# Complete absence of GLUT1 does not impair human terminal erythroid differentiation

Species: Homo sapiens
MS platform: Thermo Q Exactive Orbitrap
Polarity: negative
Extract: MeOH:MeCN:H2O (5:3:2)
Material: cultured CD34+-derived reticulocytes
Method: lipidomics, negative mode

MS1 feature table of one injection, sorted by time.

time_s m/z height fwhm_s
143 392.257 3.0e4 13
143 720.401 2.5e4 4
143 327.290 2.4e4 7
144 568.326 1.5e5 3
144 636.388 1.0e5 3
144 502.294 9.3e4 5
144 610.336 8.1e4 3
144 738.422 4.3e4 4
144 704.378 2.2e4 3
144 257.151 1.6e4 55
144 538.315 1.6e5 3
144 479.283 1.0e5 3
144 536.299 7.4e4 3
144 277.127 4.1e4 4
144 585.364 3.6e4 4
144 258.901 3.2e4 26
144 706.393 2.8e4 6
144 690.435 2.0e4 3
144 594.123 2.0e4 63
145 301.217 9.2e4 2
145 837.516 6.2e4 4
145 680.379 4.8e4 3
145 301.145 4.1e4 43
145 561.320 3.9e4 5
145 311.259 3.0e4 22
145 662.403 2.7e4 10
145 968.194 2.2e4 59
145 241.108 1.8e4 40
145 732.446 1.6e4 4
145 165.102 1.5e4 4
146 594.342 1.5e5 3
146 317.179 9.0e4 2
146 566.347 6.8e4 3
146 662.366 5.6e4 4
146 609.381 5.3e4 2
146 689.390 3.4e4 3
146 257.139 1.8e4 29
146 726.457 1.4e5 2
146 341.270 1.4e5 3
146 467.265 1.3e5 3
